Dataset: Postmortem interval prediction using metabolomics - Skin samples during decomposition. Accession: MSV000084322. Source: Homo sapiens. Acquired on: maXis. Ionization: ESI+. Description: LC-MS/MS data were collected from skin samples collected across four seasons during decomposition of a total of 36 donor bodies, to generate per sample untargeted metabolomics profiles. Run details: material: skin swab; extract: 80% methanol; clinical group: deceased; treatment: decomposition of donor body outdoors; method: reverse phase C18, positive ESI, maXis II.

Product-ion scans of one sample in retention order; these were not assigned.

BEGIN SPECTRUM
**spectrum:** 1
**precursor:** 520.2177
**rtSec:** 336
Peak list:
149.0603:100.00
293.1026:98.24
337.1311:51.51
184.0697:33.50
149.0196:33.25
105.0324:29.20
312.1249:21.33
163.0725:20.56
262.0987:19.80
163.1152:18.53
277.2091:18.27
517.1797:18.02
193.0741:17.52
285.0615:17.26
360.2291:17.26
263.2025:17.00
310.1619:17.00
190.9933:16.25
187.1023:15.99
503.1986:15.48
249.1568:14.98
501.2730:14.98
END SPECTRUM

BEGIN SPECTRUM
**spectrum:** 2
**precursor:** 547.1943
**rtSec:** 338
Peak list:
337.1032:100.00
338.1090:29.71
233.0816:10.74
233.0586:6.51
545.3100:4.88
337.2444:4.74
339.1082:3.86
379.2552:3.77
335.2195:3.53
384.2108:3.44
287.1942:3.30
324.1861:3.21
370.2104:3.07
336.9959:3.02
END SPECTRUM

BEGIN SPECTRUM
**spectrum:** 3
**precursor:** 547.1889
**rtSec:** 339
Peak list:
337.1043:100.00
338.0992:20.64
233.0798:14.27
545.1570:8.70
337.2417:4.80
338.0133:4.11
545.2849:4.11
237.2384:3.23
303.1549:3.06
END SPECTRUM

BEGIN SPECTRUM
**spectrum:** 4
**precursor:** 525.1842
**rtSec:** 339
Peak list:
305.0950:100.00
105.0359:62.05
261.0992:54.58
279.2401:52.84
235.0728:43.08
236.0901:43.08
409.0565:43.08
258.1496:38.50
193.1031:37.92
404.1784:36.18
306.1022:35.04
337.0594:35.04
149.0607:34.46
150.0701:33.89
269.0789:33.89
168.0991:33.32
509.2702:31.03
367.2050:30.45
191.0580:29.88
225.1019:29.88
327.1501:29.88
184.0980:29.31
END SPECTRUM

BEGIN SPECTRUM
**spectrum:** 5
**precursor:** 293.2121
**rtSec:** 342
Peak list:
275.2060:100.00
264.0778:77.75
253.1216:76.97
169.1453:67.45
177.1315:62.69
137.0956:58.71
105.0578:50.00
254.1519:46.83
275.2625:46.01
291.1593:46.01
125.0960:45.24
105.0360:42.84
248.2065:42.07
101.0294:41.25
267.0676:40.46
231.1443:39.67
151.1285:38.87
157.0901:38.87
111.0859:36.49
171.1213:36.49
177.1566:35.70
265.2068:35.70
END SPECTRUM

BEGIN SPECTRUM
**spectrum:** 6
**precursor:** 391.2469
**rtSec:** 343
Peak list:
163.0709:100.00
118.0271:81.54
119.0470:75.04
213.1107:69.57
149.0829:68.49
171.0925:67.41
211.0606:63.07
355.1522:63.07
389.2776:61.99
246.1389:60.91
389.2344:59.77
208.1248:57.61
235.1508:57.61
374.2733:57.61
163.0383:56.52
305.0620:52.19
235.1791:51.11
295.2099:50.00
231.1371:47.83
217.1318:46.75
149.0259:45.67
317.1713:42.39
END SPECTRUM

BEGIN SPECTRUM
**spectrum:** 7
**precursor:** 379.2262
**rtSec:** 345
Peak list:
175.0174:100.00
249.0903:50.49
305.1531:33.67
193.0278:17.65
271.0511:13.18
323.1598:12.57
173.1190:10.96
273.0540:10.55
266.1229:10.14
288.1786:9.94
227.1205:9.74
250.0882:9.74
361.2317:9.33
363.2306:9.12
323.1919:8.32
187.1333:7.91
261.0703:7.51
306.1549:7.30
263.1592:7.10
362.2727:7.10
318.2115:6.90
290.1023:6.49
END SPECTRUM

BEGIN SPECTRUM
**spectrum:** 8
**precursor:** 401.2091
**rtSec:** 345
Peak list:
401.2086:100.00
163.0747:16.69
399.0684:15.52
222.2425:12.01
381.2526:10.98
249.0416:9.66
263.1268:9.52
346.1528:8.78
272.1805:7.90
367.2202:7.61
149.0601:7.46
209.1348:7.46
399.2907:7.32
177.0791:7.17
398.8971:6.73
338.2589:6.44
227.0894:5.86
190.9979:5.27
194.0953:5.27
345.1228:5.12
97.0947:4.98
369.1801:4.98
END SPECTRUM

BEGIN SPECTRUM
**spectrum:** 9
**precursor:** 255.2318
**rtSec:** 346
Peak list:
219.2140:100.00
237.2196:88.09
153.1266:50.39
237.1822:40.77
163.0767:38.09
121.0953:36.55
97.0898:33.84
135.1144:33.84
129.1282:32.30
195.2066:31.54
182.1634:30.76
200.1809:30.40
125.0901:30.00
97.0605:28.08
105.0334:27.69
239.2043:27.69
185.1369:27.32
83.0905:25.78
109.1022:25.39
167.1331:25.39
118.9900:25.00
164.0830:24.23
END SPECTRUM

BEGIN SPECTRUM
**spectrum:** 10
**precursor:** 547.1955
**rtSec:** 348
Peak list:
337.1064:100.00
338.1044:26.68
233.0777:12.87
339.1101:7.26
545.3135:4.98
545.2736:4.61
221.1331:4.40
527.3679:4.34
545.1050:3.49
209.1061:3.39
336.9908:3.39
261.1093:3.28
455.2154:3.28
247.1821:3.18
387.2433:3.18
445.1335:3.18
349.1094:3.07
243.2831:3.02
306.3092:3.02
END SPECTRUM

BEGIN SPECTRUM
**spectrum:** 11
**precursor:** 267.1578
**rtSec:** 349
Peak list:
267.1557:100.00
167.1058:30.64
136.9846:18.07
233.1184:15.19
161.0934:13.88
233.1741:13.88
98.9804:13.61
209.1803:13.61
95.0528:13.09
136.9658:12.83
173.1375:12.83
98.0466:12.04
109.0891:11.52
123.1224:10.73
235.1403:9.95
233.1924:9.69
223.0721:7.33
151.1192:3.67
185.1485:3.14
END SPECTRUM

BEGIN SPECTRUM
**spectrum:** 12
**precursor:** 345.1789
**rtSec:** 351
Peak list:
163.0763:100.00
164.0790:24.80
105.0255:12.35
251.1328:6.62
263.0879:6.51
308.2836:6.17
183.1150:5.95
155.0780:5.84
311.2110:5.84
245.0746:5.62
328.2971:5.51
343.3039:4.96
172.0536:4.85
269.1559:4.74
269.2170:4.74
291.0837:4.63
328.3222:4.63
289.1217:4.41
293.2508:3.97
306.1170:3.86
279.1914:3.64
163.0253:3.53
END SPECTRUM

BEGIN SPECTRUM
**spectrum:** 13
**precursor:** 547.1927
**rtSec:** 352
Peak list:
337.1030:100.00
338.1057:20.65
233.0805:19.96
337.0481:5.81
545.1939:4.61
234.0856:4.38
227.1196:4.10
339.1064:3.69
245.1320:3.50
545.3493:3.23
139.0448:3.09
545.1581:3.04
END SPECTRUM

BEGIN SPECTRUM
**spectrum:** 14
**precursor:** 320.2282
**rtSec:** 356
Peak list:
301.2107:100.00
302.2157:63.42
251.0472:37.91
236.1659:33.78
316.2942:32.39
194.1166:31.03
203.1352:31.03
150.0601:30.33
302.1501:26.87
163.1527:26.19
279.2256:25.51
199.0780:22.75
189.0446:19.30
314.7282:17.23
151.0784:11.03
303.3726:10.34
END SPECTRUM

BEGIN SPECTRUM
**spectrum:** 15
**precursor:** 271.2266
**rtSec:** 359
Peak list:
271.2229:100.00
225.2245:29.81
141.0928:24.83
206.1936:22.18
125.1334:20.20
143.1075:18.87
95.0861:17.22
245.0234:16.88
149.0536:16.55
209.2045:15.56
123.1205:15.23
151.1546:15.23
177.1628:14.58
183.1278:13.90
129.0904:13.24
159.0957:12.92
211.0795:12.92
173.0977:12.25
END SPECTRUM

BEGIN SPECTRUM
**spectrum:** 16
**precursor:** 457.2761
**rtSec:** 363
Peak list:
457.2710:100.00
454.1826:8.40
455.1975:6.95
455.3497:3.75
437.3384:3.30
245.1180:3.20
128.0685:3.02
285.0670:2.71
323.2627:2.66
275.1962:2.62
139.0657:2.57
205.0790:2.48
312.1586:2.39
455.0319:2.39
107.0875:2.35
212.9711:2.35
163.0778:2.26
339.1814:2.21
331.1189:2.17
365.1001:2.08
253.1778:2.03
194.1097:1.99
END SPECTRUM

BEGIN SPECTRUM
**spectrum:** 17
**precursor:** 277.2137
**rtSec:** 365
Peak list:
277.2122:100.00
179.1456:21.17
215.0137:18.44
161.1288:15.32
121.1006:14.67
145.0945:8.96
159.1246:7.40
166.0943:7.28
95.0907:7.14
260.1990:7.14
131.0775:6.88
137.1362:6.62
261.2147:6.49
123.1117:6.23
133.0875:5.98
241.1898:5.98
140.1082:5.71
263.2278:5.71
153.0555:5.33
220.0135:5.07
231.2038:5.07
243.1621:5.07
END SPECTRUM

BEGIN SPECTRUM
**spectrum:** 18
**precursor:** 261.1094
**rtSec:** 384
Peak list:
261.1096:100.00
259.2034:3.71
150.0943:1.47
END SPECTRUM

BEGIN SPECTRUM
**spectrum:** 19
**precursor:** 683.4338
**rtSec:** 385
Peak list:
683.4330:100.00
366.1406:20.59
365.1367:18.91
338.1050:8.37
341.2684:6.51
337.0981:6.23
367.1476:5.88
369.1714:3.60
339.1091:3.23
681.4807:3.08
291.2306:2.88
253.1302:2.71
395.2342:2.63
681.4385:2.57
218.0737:2.37
305.2380:2.34
367.1184:2.23
177.1061:2.20
280.1671:2.20
214.1130:2.14
389.2520:2.11
435.1834:2.11
END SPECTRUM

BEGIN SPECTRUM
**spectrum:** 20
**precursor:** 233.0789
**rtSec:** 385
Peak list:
233.0753:100.00
231.1280:6.78
135.1171:6.44
189.1111:6.10
175.1524:5.65
230.0729:5.65
215.0252:5.54
END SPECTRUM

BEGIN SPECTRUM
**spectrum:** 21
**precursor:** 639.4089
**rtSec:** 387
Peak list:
639.3998:100.00
89.0637:11.57
337.0932:11.07
177.1097:8.84
365.0990:8.40
127.1488:7.97
239.1455:7.26
121.0537:6.68
375.1901:6.54
582.2961:6.40
323.1654:6.32
315.2891:6.18
133.0789:6.11
347.1464:5.96
354.1514:5.10
425.3404:5.10
310.1700:4.96
636.4044:4.81
221.1719:4.74
262.1069:4.74
465.3382:4.74
194.0766:4.45
END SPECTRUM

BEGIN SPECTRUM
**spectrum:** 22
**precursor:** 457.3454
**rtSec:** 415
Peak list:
457.3478:100.00
455.3425:19.53
207.1726:7.88
229.1569:5.61
271.0845:5.16
233.1546:5.07
179.0704:4.27
111.0433:4.05
143.1147:3.87
139.0602:3.56
225.0772:3.38
83.0859:3.34
439.3480:3.16
293.1835:3.12
234.1420:2.94
339.2349:2.89
102.0602:2.85
249.1726:2.71
175.1247:2.63
195.0592:2.58
233.0704:2.58
221.1670:2.54
END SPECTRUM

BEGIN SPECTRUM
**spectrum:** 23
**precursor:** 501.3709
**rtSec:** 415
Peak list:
501.3773:100.00
117.0923:21.22
175.1340:10.49
233.1766:4.50
248.1427:3.90
499.1741:3.90
294.2105:3.71
291.2035:3.48
117.0640:3.34
233.1023:3.25
261.1043:3.11
456.3033:3.11
255.2158:2.93
251.1615:2.79
333.0948:2.79
499.3807:2.79
115.0797:2.69
425.3145:2.69
189.0492:2.65
315.0665:2.60
187.1525:2.55
175.0988:2.46
END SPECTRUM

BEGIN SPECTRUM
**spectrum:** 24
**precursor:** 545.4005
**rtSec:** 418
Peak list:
545.4007:100.00
337.1031:17.58
375.1729:4.47
487.3018:4.37
543.4995:3.99
233.0817:3.10
243.0841:3.01
245.1420:2.98
542.5323:2.79
338.1090:2.76
543.3779:2.53
382.2928:2.12
281.2378:2.06
262.0947:2.03
263.0447:2.03
267.1587:2.03
121.0722:1.93
305.1790:1.93
223.1185:1.90
221.2063:1.74
322.0767:1.74
268.1277:1.68
END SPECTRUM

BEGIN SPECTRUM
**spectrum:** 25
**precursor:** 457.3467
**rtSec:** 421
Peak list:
457.3505:100.00
439.3246:5.22
229.2175:4.37
89.0589:4.29
123.1127:3.83
273.2794:3.40
135.0461:3.32
292.1010:3.32
455.3800:3.29
395.3300:3.13
455.2971:2.90
241.1569:2.82
165.1274:2.78
455.3349:2.78
200.0921:2.71
296.2745:2.63
413.2203:2.59
196.9827:2.55
269.2189:2.55
109.0643:2.51
189.1684:2.47
197.1197:2.47
END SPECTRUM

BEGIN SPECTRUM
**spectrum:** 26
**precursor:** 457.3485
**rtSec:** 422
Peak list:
457.3460:100.00
175.0920:3.93
111.1162:3.38
175.1451:3.25
169.0728:3.16
419.2661:3.12
133.0696:3.08
213.1477:3.08
163.0773:2.91
357.2285:2.86
339.2108:2.78
441.2921:2.78
315.3069:2.65
390.1628:2.65
203.1055:2.56
383.1279:2.56
215.1340:2.52
265.2473:2.48
310.1514:2.48
205.1596:2.44
407.3368:2.44
219.1620:2.39
END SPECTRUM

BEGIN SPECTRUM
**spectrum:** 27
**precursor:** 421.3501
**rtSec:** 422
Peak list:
239.1382:100.00
180.9907:91.50
294.1062:30.59
237.0550:29.79
239.0999:29.52
367.1957:25.00
250.2078:22.88
240.1321:18.88
90.0674:18.35
293.0925:17.82
175.1516:17.55
113.1346:16.22
250.1520:15.69
183.2009:15.16
365.1939:14.37
365.1479:14.10
181.1279:13.83
406.2825:13.83
143.0655:13.56
191.0039:13.04
191.1671:13.04
368.2023:12.50
END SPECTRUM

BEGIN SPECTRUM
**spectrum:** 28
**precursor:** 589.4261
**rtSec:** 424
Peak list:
589.4239:100.00
409.3423:13.12
410.3474:4.36
409.2994:3.63
163.0776:2.14
552.3334:1.69
291.1883:1.64
587.4017:1.61
407.3058:1.56
187.1216:1.54
314.0973:1.44
259.1642:1.41
411.3715:1.41
193.0803:1.39
79.0637:1.36
194.1051:1.36
369.2738:1.34
237.1528:1.31
403.2304:1.28
297.1937:1.26
531.7472:1.26
401.2516:1.23
END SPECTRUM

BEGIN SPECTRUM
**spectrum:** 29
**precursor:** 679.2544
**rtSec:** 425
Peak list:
365.1330:100.00
337.1033:53.91
677.4622:14.05
366.1357:13.06
338.1099:8.92
337.0526:5.30
365.0589:4.84
367.1457:4.17
END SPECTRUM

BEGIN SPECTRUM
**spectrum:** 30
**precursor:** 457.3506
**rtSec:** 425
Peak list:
457.3467:100.00
325.2921:13.64
299.2617:10.49
455.3535:9.53
253.0727:8.87
149.0444:7.34
339.2560:7.34
439.3013:7.24
441.3260:7.24
111.1087:7.06
455.3243:7.06
95.0911:6.67
437.2499:6.67
149.1260:6.38
289.1075:6.10
440.2970:6.10
173.0909:5.81
207.0050:5.72
207.0626:5.62
343.2226:5.62
172.1238:5.53
267.1201:5.24
END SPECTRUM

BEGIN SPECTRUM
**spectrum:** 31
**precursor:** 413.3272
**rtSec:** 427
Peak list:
411.3703:100.00
255.2128:37.36
393.3165:32.94
169.0896:32.53
295.2286:32.53
149.0368:25.71
111.1196:23.69
236.1818:23.69
371.4318:22.49
213.1359:21.28
221.1179:21.28
91.0572:20.89
251.2036:20.89
277.2159:20.49
346.2327:20.49
394.2922:20.49
163.1091:20.08
114.0646:19.69
160.0748:18.88
395.3721:18.88
380.2494:18.08
109.0974:16.47
END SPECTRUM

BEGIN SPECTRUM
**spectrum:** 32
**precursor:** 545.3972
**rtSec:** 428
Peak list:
545.4017:100.00
337.1052:35.57
117.0925:14.42
175.1418:10.74
369.1826:9.28
233.0791:9.20
338.1089:8.97
215.1493:8.67
186.1254:7.21
115.0800:6.90
443.2565:6.37
375.1680:6.29
273.1568:5.91
505.3361:5.83
99.0842:5.60
193.0318:5.52
267.1195:5.29
163.0329:5.14
239.1302:4.98
332.2119:4.98
397.1872:4.91
543.3677:4.83
END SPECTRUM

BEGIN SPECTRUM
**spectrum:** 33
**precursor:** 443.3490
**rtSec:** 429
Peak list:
443.3467:100.00
275.1705:8.40
427.3128:6.51
262.1590:6.23
389.1561:6.16
173.1361:5.96
199.1449:5.83
285.1790:5.55
144.0395:5.29
225.1201:5.22
211.1552:5.01
237.1659:5.01
397.3300:5.01
441.3209:5.01
307.1967:4.81
199.1942:4.74
229.1521:4.68
401.3884:4.68
426.2388:4.68
397.2768:4.47
93.0718:4.40
173.0975:4.40
END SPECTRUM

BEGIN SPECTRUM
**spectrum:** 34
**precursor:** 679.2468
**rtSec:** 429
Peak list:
365.1310:100.00
337.1034:81.30
677.4782:30.44
366.1364:19.67
338.1110:16.13
366.1031:6.73
677.2288:5.79
677.4113:4.49
677.3740:4.43
END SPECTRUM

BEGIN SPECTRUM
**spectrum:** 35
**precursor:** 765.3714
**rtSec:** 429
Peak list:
451.2689:100.00
337.1095:82.81
452.2704:47.36
338.1187:17.36
451.2010:17.18
421.3116:16.22
149.0560:14.15
442.1606:11.51
169.1063:10.94
587.4437:10.57
325.1540:10.38
558.3785:10.38
763.4648:10.38
279.2037:10.19
432.2119:10.19
219.1230:10.00
413.0864:10.00
361.1007:9.63
437.2697:9.63
449.2072:9.63
179.1041:9.44
421.2720:9.44
END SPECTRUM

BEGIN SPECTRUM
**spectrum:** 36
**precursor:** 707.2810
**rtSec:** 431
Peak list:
365.1357:100.00
366.1332:25.15
367.1419:9.48
705.4576:7.98
243.1175:5.05
705.4910:4.94
369.3084:4.65
452.3513:4.25
317.2199:4.08
366.0728:4.02
495.2529:3.85
234.0729:3.79
407.2538:3.62
211.0977:3.33
338.0999:3.27
347.3268:3.27
213.1289:3.22
363.2066:3.22
241.1446:3.16
352.2808:3.10
END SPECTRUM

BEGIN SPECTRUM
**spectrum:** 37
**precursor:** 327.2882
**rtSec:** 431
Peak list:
325.1952:100.00
325.2654:22.57
327.2867:10.85
211.1400:6.01
307.1149:4.78
272.1128:4.70
97.0872:4.34
183.1024:4.13
159.1119:3.91
217.1991:3.76
133.1100:3.47
285.2807:3.40
165.1431:3.33
291.2320:3.33
END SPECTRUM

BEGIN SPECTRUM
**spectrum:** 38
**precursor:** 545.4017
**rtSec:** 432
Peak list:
545.4019:100.00
337.1016:38.57
337.0629:8.73
149.0426:7.66
218.0707:5.93
338.0978:5.26
245.1288:5.00
297.1685:5.00
503.2961:4.46
508.3748:4.20
231.1308:4.00
333.1652:4.00
135.0860:3.93
239.1245:3.86
283.2404:3.60
330.9984:3.60
240.1137:3.53
334.1974:3.53
210.1418:3.40
233.0613:3.40
422.2784:3.40
452.2938:3.33
END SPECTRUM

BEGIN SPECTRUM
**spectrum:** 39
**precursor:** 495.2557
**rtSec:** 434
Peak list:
495.2528:100.00
493.3269:34.77
439.1949:20.91
383.1312:15.91
257.0817:9.32
475.3409:8.98
493.0371:8.52
423.3402:8.18
440.1901:7.73
457.3198:7.39
369.3356:7.16
476.3607:6.82
195.1158:6.59
237.0311:6.59
239.2394:6.25
443.3459:6.25
149.0624:6.02
299.2045:5.91
305.2869:5.91
163.1446:5.80
267.1488:5.80
385.1290:5.68
END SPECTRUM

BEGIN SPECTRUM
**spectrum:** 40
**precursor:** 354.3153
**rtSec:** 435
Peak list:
331.2968:100.00
313.2928:82.76
95.0207:54.93
109.1028:54.93
332.2719:54.93
314.1795:47.53
339.2683:45.09
313.2290:40.99
255.0812:39.36
337.2399:34.42
279.2228:32.79
231.1161:30.32
352.2417:29.52
298.8351:28.69
319.2844:22.95
337.3207:20.50
330.0582:17.21
END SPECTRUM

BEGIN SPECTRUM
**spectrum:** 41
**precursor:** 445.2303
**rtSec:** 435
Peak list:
445.2262:100.00
443.3231:44.43
443.3587:28.71
259.0290:16.59
425.3350:12.74
429.2946:9.28
389.1556:9.16
315.9888:7.67
333.1114:7.67
177.0281:7.43
237.1212:7.43
228.1765:7.30
285.2326:6.93
111.1231:6.68
443.2560:6.68
199.1317:6.56
243.2099:6.56
125.0932:6.43
334.1048:6.43
273.1715:6.31
109.0693:6.19
247.2275:6.06
END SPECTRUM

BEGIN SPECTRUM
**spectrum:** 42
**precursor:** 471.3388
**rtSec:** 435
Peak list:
261.1023:100.00
453.3318:68.30
369.3147:65.92
328.2982:61.12
327.1470:59.56
151.1166:56.36
325.1217:51.60
469.4140:50.00
407.3122:49.22
154.0744:47.62
213.1530:47.62
197.0607:46.84
271.0938:46.84
412.3351:46.84
189.1110:46.04
312.2822:44.46
167.0031:43.66
264.2333:43.66
370.3182:43.66
97.1040:42.09
105.0314:41.29
223.1306:41.29
END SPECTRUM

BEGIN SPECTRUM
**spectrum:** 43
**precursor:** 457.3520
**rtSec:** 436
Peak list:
457.3488:100.00
327.1438:19.93
187.1529:15.91
396.3334:15.91
455.3180:15.80
455.3380:14.93
205.2000:12.09
395.3259:10.35
189.1676:9.69
153.0672:8.39
438.3430:8.39
216.0238:8.28
243.1781:8.28
175.1364:8.06
237.0881:7.73
421.2052:7.41
455.2433:7.41
97.0878:7.30
197.0049:7.30
92.0677:7.08
327.2686:6.86
421.2953:6.86
END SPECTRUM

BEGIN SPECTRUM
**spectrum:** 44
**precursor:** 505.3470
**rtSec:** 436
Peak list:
505.3499:100.00
502.3792:13.59
391.1782:8.23
503.3409:8.02
454.2921:7.70
227.0796:7.59
502.4376:6.74
309.1608:6.31
363.3114:6.10
400.3133:6.10
101.0612:5.99
245.1332:5.99
291.1981:5.99
293.2158:5.88
485.2997:5.88
488.2813:5.67
227.2097:5.56
368.3170:5.56
133.1052:5.45
327.2020:5.45
397.1704:5.35
385.2111:5.24
END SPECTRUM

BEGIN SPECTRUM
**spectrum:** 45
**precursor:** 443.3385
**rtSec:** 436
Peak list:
259.0329:100.00
409.3388:92.24
233.0827:91.41
427.3428:85.38
173.0814:74.17
133.1025:68.14
243.1802:66.41
199.1526:64.68
273.1560:62.95
425.3309:62.95
175.1295:61.22
426.3174:60.35
290.2268:59.49
167.1095:56.06
441.3564:56.06
169.0664:55.19
389.1431:55.19
395.2869:55.19
286.2031:51.73
315.0824:49.13
279.2279:48.30
333.0995:47.44
END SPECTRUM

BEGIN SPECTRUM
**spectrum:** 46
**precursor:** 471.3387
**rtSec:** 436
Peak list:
312.2799:100.00
371.1931:86.18
468.4551:83.77
261.1139:81.29
167.9864:78.88
193.0853:75.62
369.3371:68.32
411.3157:65.84
283.1771:63.43
453.2945:61.80
315.1529:58.54
113.0260:56.10
233.2292:55.28
453.3323:55.28
331.2704:52.05
343.1165:52.05
194.9945:51.24
339.2585:51.24
97.1019:48.79
175.1462:48.79
198.9967:48.79
469.4432:47.98
END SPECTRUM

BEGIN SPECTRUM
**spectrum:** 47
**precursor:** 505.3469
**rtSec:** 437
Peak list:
505.3491:100.00
101.0565:15.88
502.3582:14.20
102.0643:8.33
159.1445:7.42
223.0996:7.42
466.3332:7.29
465.3144:6.77
127.1122:6.64
415.2919:6.51
209.1120:6.38
117.0896:6.25
331.2631:6.12
378.1873:6.12
466.2614:5.73
429.2875:5.47
503.3117:5.47
337.1717:5.34
485.3178:5.34
473.3212:5.08
453.3848:4.56
501.3858:4.56
END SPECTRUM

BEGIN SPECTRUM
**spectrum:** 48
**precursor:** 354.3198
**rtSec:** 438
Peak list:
331.2926:100.00
99.0592:42.76
95.0181:38.42
169.1135:36.96
282.1638:36.23
200.9910:34.80
243.0853:34.80
314.2804:34.80
182.1165:34.07
158.9880:32.61
332.3107:32.61
334.2754:31.16
335.2988:28.99
297.1602:27.54
313.2595:18.84
236.1718:15.94
316.2608:10.14
END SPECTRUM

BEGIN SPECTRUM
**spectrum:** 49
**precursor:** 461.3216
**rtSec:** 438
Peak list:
461.3204:100.00
225.1407:13.09
187.0692:12.04
118.0908:11.17
401.3252:10.82
256.9142:10.12
130.0561:9.95
459.3145:9.77
194.1199:9.42
235.1678:9.42
422.3519:9.42
163.1615:9.08
181.0770:8.90
441.3732:8.90
109.1031:8.73
277.2225:8.55
251.1506:8.37
443.3821:8.20
161.1044:8.03
410.3503:8.03
435.8679:8.03
459.3684:7.86
END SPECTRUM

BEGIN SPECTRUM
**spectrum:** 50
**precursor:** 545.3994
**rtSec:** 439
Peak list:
545.4006:100.00
337.1032:10.38
233.0874:1.82
542.2545:1.22
543.3551:1.07
543.2950:1.03
307.2433:1.01
337.0530:1.01
338.1128:1.00
196.1310:0.91
84.0662:0.89
163.0916:0.87
217.1929:0.85
294.0183:0.85
388.2376:0.84
387.3119:0.82
385.3047:0.81
465.3101:0.79
527.3970:0.79
99.0688:0.78
281.1308:0.78
491.3764:0.78
END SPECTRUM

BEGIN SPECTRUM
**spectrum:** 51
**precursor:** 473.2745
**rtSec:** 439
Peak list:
471.3316:100.00
231.0091:59.57
287.0695:58.50
315.1471:31.96
343.1443:29.35
203.0080:28.27
297.1311:23.69
109.1008:23.27
212.9713:22.61
191.1809:22.17
399.1910:21.96
261.0945:21.52
371.1964:18.48
344.1355:18.26
97.0663:18.04
201.1076:18.04
113.0277:17.82
144.0757:16.96
281.2164:16.96
315.1193:16.96
121.0980:16.31
270.0890:16.09
END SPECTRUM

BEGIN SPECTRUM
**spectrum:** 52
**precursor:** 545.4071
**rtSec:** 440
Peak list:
337.1053:100.00
191.1192:12.52
471.4339:11.69
241.0254:11.52
443.3812:11.19
301.0680:10.85
245.2666:10.68
149.0501:9.85
234.0789:9.69
194.0664:9.52
173.1056:9.35
338.0045:9.35
346.2459:9.35
257.0649:9.18
339.0797:9.18
543.4559:9.02
306.1447:8.85
231.0177:8.68
203.0757:8.51
261.1016:8.51
338.0945:8.18
337.0290:8.01
END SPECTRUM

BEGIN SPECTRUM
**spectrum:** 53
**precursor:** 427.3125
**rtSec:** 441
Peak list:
427.3133:100.00
425.3421:14.40
271.1862:13.85
253.2470:11.25
241.1950:10.29
410.3409:10.29
179.1736:9.88
409.3461:9.88
351.2896:9.60
409.2991:9.47
418.2229:9.33
340.2123:9.05
381.3164:8.50
155.0824:8.37
299.2453:8.37
139.1485:7.96
211.1140:7.82
411.3275:7.54
243.1660:7.41
251.0662:7.27
215.1712:7.14
255.1793:7.14
END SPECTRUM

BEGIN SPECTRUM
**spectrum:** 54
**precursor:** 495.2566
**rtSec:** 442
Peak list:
495.2578:100.00
295.2270:25.17
493.3226:20.35
493.3570:20.13
153.1642:16.63
405.2799:14.66
480.3781:14.66
262.1846:14.44
283.2559:14.22
441.2029:14.22
393.1450:14.00
365.2055:13.78
271.0861:13.56
293.1156:13.34
197.1186:13.13
277.0556:11.60
458.2568:11.60
223.0891:11.38
387.2856:11.38
173.0722:10.94
311.1747:10.94
446.2995:10.72
END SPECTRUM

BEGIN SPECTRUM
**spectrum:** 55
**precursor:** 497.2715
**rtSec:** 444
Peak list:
497.2706:100.00
441.2103:16.78
295.2324:6.34
385.1473:5.98
277.2173:5.90
495.2560:4.44
261.1091:4.23
442.2102:3.91
437.3440:3.12
295.1691:2.83
296.2248:2.72
166.1293:2.42
277.1625:2.39
403.3373:2.39
441.0627:2.39
99.0799:2.37
269.1350:2.28
93.0605:2.19
123.1103:2.16
495.3431:2.07
329.0893:2.04
445.3669:2.04
END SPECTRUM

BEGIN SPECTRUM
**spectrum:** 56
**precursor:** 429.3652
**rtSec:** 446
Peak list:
411.3451:100.00
427.3117:89.77
355.1762:76.51
175.1082:72.93
239.1675:56.60
411.3789:53.07
427.2498:53.07
257.1924:52.05
327.2170:50.51
189.1658:48.47
413.3311:48.47
155.0856:47.44
275.2717:46.42
412.3729:45.91
412.3441:45.40
427.3486:45.40
180.1827:44.37
217.1488:43.86
383.3703:43.86
140.9795:39.79
355.2051:39.28
201.1708:38.77
END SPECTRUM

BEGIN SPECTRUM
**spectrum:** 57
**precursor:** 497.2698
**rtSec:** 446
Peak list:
497.2747:100.00
277.2111:66.75
295.2222:36.43
177.1335:24.66
296.2276:22.85
495.3831:20.59
113.0552:19.01
177.1011:18.55
261.1173:16.52
183.1704:16.28
184.1746:16.28
185.1830:15.83
97.1091:15.61
277.1230:15.38
99.0417:15.16
401.1570:15.16
234.1732:14.71
454.2934:13.12
285.2198:12.89
262.1125:12.45
189.1130:11.77
297.2293:11.77
END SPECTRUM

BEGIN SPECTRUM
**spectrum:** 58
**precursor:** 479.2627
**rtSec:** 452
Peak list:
423.1975:100.00
459.3545:86.92
477.2711:72.84
421.3432:70.65
415.3248:68.46
403.3661:67.40
462.3251:65.21
441.2708:61.95
111.0792:59.76
443.2769:59.76
346.2556:58.70
460.3558:58.70
461.4064:58.70
291.1962:57.60
317.2730:57.60
249.1622:56.51
458.3381:56.51
477.3582:56.51
396.3254:55.44
459.1055:55.44
385.3281:54.35
414.3336:54.35
END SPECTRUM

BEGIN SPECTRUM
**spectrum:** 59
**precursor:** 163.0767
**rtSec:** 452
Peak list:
105.0361:100.00
163.0775:72.90
105.0107:27.10
125.2126:9.78
END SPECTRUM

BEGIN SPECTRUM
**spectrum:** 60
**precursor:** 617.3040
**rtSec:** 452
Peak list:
617.3090:100.00
561.2459:18.25
615.4207:17.24
315.0934:15.81
562.2663:12.21
487.1192:10.92
421.3660:10.63
615.4586:10.49
555.2912:10.06
277.1917:9.91
137.0902:9.34
599.4421:9.05
261.0837:8.91
431.3200:8.91
277.0957:8.62
179.0649:8.48
411.3539:8.48
255.1373:7.90
269.1335:7.90
429.3687:7.90
614.4586:7.90
167.0844:7.76
END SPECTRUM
